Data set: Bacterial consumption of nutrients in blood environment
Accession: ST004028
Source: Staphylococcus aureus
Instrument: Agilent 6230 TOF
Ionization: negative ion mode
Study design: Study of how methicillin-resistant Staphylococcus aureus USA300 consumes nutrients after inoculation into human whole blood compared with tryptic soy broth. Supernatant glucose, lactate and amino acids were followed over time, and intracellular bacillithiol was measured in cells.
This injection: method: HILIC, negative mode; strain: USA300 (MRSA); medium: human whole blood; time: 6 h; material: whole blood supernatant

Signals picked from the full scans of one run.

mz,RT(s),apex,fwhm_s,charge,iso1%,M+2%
869.342,401,6.2e3,35,-,-,-
801.355,401,6.0e3,42,-,-,-
936.819,403,1.5e4,28,-,-,-
868.832,403,1.4e4,32,1,37,-
250.964,403,7.1e3,92,-,-,-
766.856,404,1.9e4,106,1,25,-
630.882,404,1.8e4,80,1,24,-
1004.806,404,1.4e4,27,-,-,-
863.821,404,6.7e3,39,2,52,-
1149.782,404,6.0e3,40,-,-,-
999.799,405,6.3e3,37,1,57,-
1081.794,406,6.7e3,37,-,-,-
1012.795,407,1.9e4,41,-,-,-
732.857,407,1.5e4,40,-,-,-
800.844,407,1.4e4,33,-,-,-
1046.784,407,1.0e4,40,-,-,-
1190.751,407,7.9e3,54,-,-,-
1156.755,407,6.9e3,43,-,-,-
1114.773,408,9.3e3,44,-,-,-
596.880,408,8.3e3,37,-,-,-
1080.782,409,1.6e4,37,-,-,-
1148.769,409,1.3e4,31,-,-,-
1182.762,409,8.6e3,38,-,-,-
876.820,411,2.8e4,48,1,25,-
664.869,411,1.4e4,42,2,43,-
978.796,411,9.9e3,43,-,-,-
741.852,411,9.1e3,79,-,-,-
606.871,411,7.8e3,66,-,-,-
918.803,412,1.2e4,69,-,-,-
842.822,412,1.1e4,42,-,-,-
910.808,412,1.0e4,47,-,-,-
945.819,412,7.1e3,26,-,-,-
1021.625,413,1.0e4,24,-,-,-
1122.764,413,9.5e3,47,1,51,-
986.790,414,1.0e4,56,1,46,-
1054.776,414,9.2e3,53,-,-,-
944.806,415,2.2e4,47,-,-,-
713.472,415,1.7e4,16,1,45,45
774.834,415,1.2e4,46,-,-,-
1088.767,415,7.6e3,48,-,-,-
